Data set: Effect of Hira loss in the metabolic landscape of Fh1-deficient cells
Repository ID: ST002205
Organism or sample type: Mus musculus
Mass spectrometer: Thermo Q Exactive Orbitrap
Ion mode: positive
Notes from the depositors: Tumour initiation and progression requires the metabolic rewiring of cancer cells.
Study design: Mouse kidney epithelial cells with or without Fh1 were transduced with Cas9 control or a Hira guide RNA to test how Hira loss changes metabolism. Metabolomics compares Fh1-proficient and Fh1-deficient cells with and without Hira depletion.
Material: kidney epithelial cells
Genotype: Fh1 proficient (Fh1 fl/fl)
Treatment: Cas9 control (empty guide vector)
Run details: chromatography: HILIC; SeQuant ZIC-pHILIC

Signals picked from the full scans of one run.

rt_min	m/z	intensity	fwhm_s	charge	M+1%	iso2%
1.36	794.603	1.4e7	17	1	50	-
1.36	706.537	1.2e7	16	-	-	-
1.36	746.568	1.1e7	18	-	-	-
1.36	768.588	1.1e7	18	1	46	-
1.36	772.583	9.0e6	18	1	53	-
1.36	744.552	7.1e6	15	1	44	-
1.36	770.603	6.4e6	20	1	53	-
1.36	718.537	6.0e6	16	1	49	29
1.36	436.399	4.8e6	16	1	25	-
1.36	81.394	4.8e6	15	-	-	-
1.36	820.617	4.5e6	18	1	56	-
1.36	87.399	4.2e6	18	-	-	-
1.36	773.623	3.1e6	20	1	37	-
1.36	678.506	3.0e6	15	-	-	-
1.40	701.557	5.0e6	14	1	37	-
1.40	279.159	5.0e6	18	-	-	-
1.40	690.541	4.1e6	18	1	56	-
1.40	742.573	3.7e6	17	-	-	-
1.42	760.583	1.1e8	20	1	45	11
1.42	414.284	5.2e7	12	1	22	-
1.42	718.573	2.2e7	18	1	44	12
1.42	703.573	1.9e7	15	1	39	12
1.42	788.610	1.9e7	39	1	35	10
1.42	746.604	1.6e7	37	1	41	12
1.42	744.589	1.4e7	18	1	46	-
1.42	716.557	6.9e6	17	1	47	-
1.42	772.619	6.4e6	37	-	-	-
1.42	747.571	5.3e6	18	1	31	-
1.42	707.540	5.0e6	17	1	29	-
1.42	434.383	4.5e6	14	1	27	-
1.42	84.508	4.3e6	17	-	-	-
1.42	774.597	3.9e6	32	1	45	15
1.42	814.629	3.9e6	47	1	46	14
1.43	341.195	1.4e7	13	1	19	4
1.43	408.368	8.1e6	13	1	24	-
1.43	442.316	6.1e6	13	1	29	-
1.43	285.133	5.1e6	13	1	15	-
1.43	391.341	3.5e6	13	1	26	-
1.45	101.071	1.5e7	7	-	-	-
1.45	397.258	1.3e7	12	1	25	5
1.45	267.122	3.8e6	12	1	17	-
1.45	79.021	3.6e6	46	-	-	-
1.47	183.078	1.4e7	7	1	6	-
1.49	522.355	7.6e6	10	1	32	-
1.49	524.371	7.0e6	10	1	28	-
1.51	496.339	1.2e7	9	1	27	4
1.55	318.300	6.4e6	16	1	19	-
1.55	343.295	6.3e6	5	1	21	-
1.55	344.227	3.8e6	5	-	-	-
1.57	239.148	5.4e6	3	-	-	-
1.57	300.201	4.8e6	5	-	-	-
1.57	239.139	2.9e6	5	-	-	-
1.59	104.070	7.9e6	5	-	-	-
1.59	247.166	4.8e6	5	-	-	-
1.59	112.087	4.7e6	13	-	-	-
1.59	189.113	4.0e6	7	1	10	-
1.59	195.122	3.7e6	5	-	-	-
1.59	315.174	2.9e6	17	1	22	-
1.61	185.097	2.7e7	7	1	9	-
1.61	110.065	1.0e7	7	-	-	-
1.61	123.096	3.7e6	7	-	-	-
1.63	171.113	3.6e7	21	1	8	-
1.63	186.123	5.0e6	23	1	9	-
1.63	246.170	3.2e6	7	-	-	-
1.65	101.071	1.5e7	25	1	5	-
1.68	146.165	3.4e6	9	-	-	-
1.70	220.118	4.5e7	8	1	10	1
1.70	232.154	2.1e7	9	1	11	-
1.70	369.351	5.3e6	22	-	-	-
1.70	300.289	4.6e6	51	1	22	-
1.70	125.071	3.0e6	12	-	-	-
1.72	212.095	4.3e8	28	1	7	1
1.72	194.084	9.4e6	29	-	-	-
1.72	198.087	7.1e6	9	1	9	-
1.72	273.090	6.7e6	22	-	-	-
1.72	274.273	5.8e6	23	1	18	-
1.82	214.090	1.9e7	28	-	-	-
1.82	112.087	6.9e6	9	-	-	-
1.82	423.182	4.5e6	22	1	14	9
1.82	95.060	3.8e6	29	-	-	-
1.82	114.091	3.1e6	25	-	-	-
1.84	218.138	1.2e7	9	1	12	-
1.84	234.077	8.3e6	27	-	-	-
1.84	146.165	4.8e6	14	1	6	-
2.05	185.128	3.4e6	36	1	11	-
2.17	123.055	2.2e7	20	1	7	-
2.44	400.244	3.7e6	69	-	-	-
2.50	166.097	1.1e7	18	-	-	-
2.54	703.574	4.3e6	14	1	42	-
2.56	302.305	9.2e6	6	1	18	-
2.56	143.082	9.2e6	18	1	6	-
2.56	189.113	7.3e6	15	-	-	-
2.56	524.371	3.5e6	6	1	28	-
2.58	101.071	1.6e7	3	-	-	-
2.58	496.339	7.6e6	5	1	25	-
2.58	239.139	7.3e6	5	1	13	-
2.58	202.180	5.4e6	3	-	-	-
2.58	225.134	4.8e6	5	-	-	-
2.58	522.355	3.5e6	6	1	24	-
2.60	123.055	1.4e8	5	1	6	-
2.60	185.097	5.8e7	3	1	9	-
2.60	326.378	4.0e7	3	1	23	3
2.60	124.087	3.4e7	5	1	6	1
2.60	355.063	2.9e7	3	-	-	-
2.60	118.086	2.6e7	5	1	6	-
2.60	110.065	2.1e7	3	-	-	-
2.60	298.096	1.9e7	3	-	-	-
2.60	247.166	1.7e7	5	-	-	-
2.60	125.071	1.1e7	5	1	6	-
2.60	228.123	6.2e6	5	-	-	-
2.60	189.123	6.0e6	3	-	-	-
2.60	210.079	5.2e6	3	-	-	-
2.60	187.108	5.0e6	5	-	-	-
2.60	167.093	4.2e6	5	-	-	-
2.60	262.143	3.3e6	3	-	-	-
2.60	102.074	3.2e6	5	-	-	-
2.60	284.294	3.0e6	5	1	26	-
2.62	332.331	1.2e7	7	1	26	-
2.62	246.170	7.4e6	5	-	-	-
2.62	104.071	5.3e6	5	-	-	-
2.62	196.064	3.5e6	5	-	-	-
2.63	112.087	7.2e6	3	-	-	-
2.63	168.066	5.5e6	5	1	6	22
2.63	271.074	3.0e6	5	-	-	-
2.63	134.060	3.0e6	7	1	15	21
2.65	170.081	5.5e8	6	1	9	1
2.65	152.071	3.6e7	6	1	8	-
2.65	304.299	1.5e7	14	1	21	3
2.65	150.112	6.6e6	5	-	-	-
2.65	118.123	5.6e6	6	1	6	-
2.65	347.140	4.7e6	5	-	-	-
2.65	402.357	3.6e6	13	1	30	-
2.73	232.154	5.4e7	8	1	12	1
2.81	120.081	3.5e6	8	-	-	-
2.83	83.060	9.1e6	17	-	-	-
2.83	95.060	5.8e6	16	1	6	-
2.85	112.087	1.0e7	27	-	-	-
2.89	220.118	9.0e7	9	1	10	1
2.89	242.100	5.4e6	8	1	8	-
2.91	150.112	4.9e6	12	1	6	-
2.93	104.071	7.4e6	33	-	-	-
2.93	95.060	6.1e6	15	-	-	-
3.06	198.087	2.3e7	9	1	9	1
3.14	130.050	3.1e6	14	-	-	-
3.16	210.134	1.3e7	10	1	8	1
3.18	218.138	3.5e7	12	1	11	1
3.24	124.087	5.9e6	43	-	-	-
3.24	130.050	4.0e6	10	1	6	-
3.27	114.066	2.5e8	9	1	0	-
3.27	227.125	2.1e7	7	1	8	-
3.27	115.070	1.3e7	5	1	2	-
3.29	325.154	1.4e7	12	1	11	5
3.29	83.060	7.2e6	24	-	-	-
3.29	115.063	3.5e6	9	1	5	-
3.31	115.069	1.4e7	10	-	-	-
3.35	132.102	9.1e6	6	-	-	-
3.37	141.066	3.8e6	12	1	7	-
3.39	83.060	7.2e6	5	-	-	-
3.43	103.054	5.1e6	5	1	11	-
3.45	83.060	7.2e6	5	-	-	-
3.45	131.049	3.7e6	7	1	13	-
3.45	144.081	3.6e6	10	1	13	-
3.47	166.086	9.0e8	10	1	10	-
3.47	120.081	3.0e8	10	1	0	-
3.47	121.084	2.6e7	10	1	4	-
3.47	207.113	8.4e6	10	1	15	-
3.47	103.054	6.5e6	5	1	9	-
3.47	190.086	6.1e6	9	1	11	-
3.47	118.065	5.8e6	7	1	10	17
3.47	149.060	5.4e6	8	1	9	-
3.47	377.173	4.5e6	14	1	19	4
3.47	167.083	3.2e6	9	-	-	-
3.49	548.296	3.1e6	14	1	32	-
3.56	234.077	7.4e6	141	1	8	-
3.56	112.087	4.8e6	17	-	-	-
3.56	445.164	3.0e6	20	1	14	9
3.68	133.105	4.7e6	13	-	-	-
3.70	86.096	8.5e6	12	-	-	-
3.74	137.046	1.1e7	10	1	6	3
3.74	124.087	5.6e6	15	1	8	-
3.74	112.087	5.5e6	9	-	-	-
3.78	119.090	3.3e6	10	-	-	-
3.80	83.060	9.6e6	23	-	-	-
3.81	86.096	3.4e7	5	1	9	-
3.81	101.071	1.8e7	29	-	-	-
3.81	104.071	8.1e6	54	-	-	-
3.81	112.087	6.6e6	13	-	-	-
3.81	124.087	5.6e6	38	-	-	-
3.83	112.050	2.9e6	9	-	-	-
3.91	132.096	3.7e6	6	-	-	-
3.93	83.060	7.9e6	9	-	-	-
3.93	87.100	5.4e6	10	-	-	-
3.97	173.128	9.6e6	15	1	10	-
3.99	132.102	6.7e8	14	1	7	-
3.99	86.096	1.1e8	10	-	-	-
4.01	219.097	6.4e6	16	1	10	-
4.01	112.087	4.0e6	5	-	-	-
4.05	204.123	5.3e7	14	1	9	1
4.05	119.090	9.6e6	8	-	-	-
4.06	130.050	1.5e7	10	1	7	-
